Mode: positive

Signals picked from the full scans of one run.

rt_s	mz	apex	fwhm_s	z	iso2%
1111	144.962	2.9e1	5	-	-
1112	149.932	5.5e1	5	-	-
1112	344.811	4.3e1	16	-	-
1112	340.811	3.8e1	5	-	-
1113	142.992	5.9e1	17	-	-
1113	300.868	5.8e1	11	-	-
1113	178.990	3.0e1	12	-	-
1114	403.739	3.7e1	8	-	-
1114	408.773	3.1e1	14	-	-
1114	256.858	5.6e1	5	-	-
1114	257.850	5.3e1	5	-	-
1114	387.838	2.6e1	3	-	-
1114	404.739	2.5e1	3	-	-
1115	147.942	7.1e1	6	-	-
1115	379.843	5.4e1	4	-	-
1115	297.083	5.3e1	7	-	-
1115	485.734	4.8e1	13	-	-
1115	345.810	4.5e1	12	-	-
1115	302.853	3.7e1	18	-	-
1115	336.820	2.7e1	15	-	-
1115	146.961	2.4e1	6	-	-
1115	490.741	4.8e1	10	-	-
1116	386.838	8.1e1	18	-	-
1116	259.853	8.0e1	2	-	-
1116	297.078	6.4e1	13	-	-
1116	343.809	5.3e1	9	-	-
1116	340.816	3.5e1	5	-	-
1116	263.863	2.9e1	3	-	-
1116	287.884	6.0e1	4	-	-
1116	486.741	3.2e1	7	-	-
1116	112.957	2.6e1	7	-	-
1116	223.985	2.3e1	15	-	-
1116	298.081	2.3e1	5	-	-
1117	118.946	4.3e1	13	-	-
1117	400.748	3.1e1	4	-	-
1117	131.931	2.7e1	13	-	-
1117	281.051	4.0e1	15	-	-
1117	138.975	3.3e1	4	-	-
1117	357.819	3.3e1	5	-	-
1118	185.987	3.6e1	12	-	-
1118	345.900	2.8e1	8	-	-
1118	481.732	2.5e1	5	-	-
1118	257.853	4.6e1	9	-	-
1118	188.977	3.3e1	13	-	-
1118	376.842	2.6e1	8	-	-
1118	441.757	2.5e1	5	-	-
1118	299.872	2.5e1	4	-	-
1119	259.856	6.8e1	6	-	-
1119	103.964	2.3e1	4	-	-
1119	161.970	4.3e1	27	-	-
1119	172.960	2.6e1	5	-	-
1120	297.082	7.1e1	9	1	-
1120	491.736	5.2e1	6	-	-
1120	407.757	3.3e1	8	-	-
1120	374.838	2.3e1	5	-	-
1120	379.838	4.7e1	11	-	-
1121	385.835	7.8e1	8	-	-
1121	343.892	2.6e1	7	-	-
1121	294.857	2.5e1	4	-	-
1121	246.863	5.9e1	6	-	-
1121	488.740	5.6e1	18	-	-
1121	347.812	2.6e1	5	-	-
1121	155.968	2.4e1	9	-	-
1121	183.958	2.3e1	6	-	-
1122	400.742	3.0e1	5	-	-
1122	178.990	2.6e1	7	-	-
1122	347.900	2.4e1	4	-	-
1123	297.078	5.3e1	6	-	-
1123	486.740	4.1e1	6	-	-
1123	177.055	3.4e1	24	-	-
1123	185.986	3.2e1	10	-	-
1124	117.962	5.4e1	18	-	-
1124	385.840	6.1e1	5	-	-
1124	146.957	3.4e1	10	-	-
1125	302.864	4.3e1	7	-	-
1125	344.813	4.6e1	4	-	-
1125	488.743	4.2e1	12	-	-
1125	298.861	3.6e1	6	-	-
1126	401.751	4.1e1	8	-	-
1126	117.982	2.9e1	7	-	-
1126	119.975	2.7e1	4	-	-
1126	339.812	5.4e1	3	-	-
1126	340.811	3.9e1	15	-	-
1126	248.860	3.2e1	7	-	-
1127	118.943	4.3e1	8	-	-
1127	347.815	2.9e1	3	-	-
1127	126.968	2.7e1	21	-	-
1127	135.942	2.4e1	6	-	-
1127	378.838	4.3e1	13	-	-
1127	377.839	4.0e1	14	-	-
1127	483.733	2.9e1	4	-	-
1127	345.893	2.7e1	3	-	-
1128	359.823	2.4e1	6	-	-
1128	297.078	7.0e1	7	1	26
1128	345.814	5.0e1	7	-	-
1128	149.025	2.5e1	8	-	-
1129	343.807	5.9e1	7	-	-
1129	117.933	3.7e1	5	-	-
1129	388.843	4.4e1	12	-	-
1130	381.835	4.8e1	7	-	-
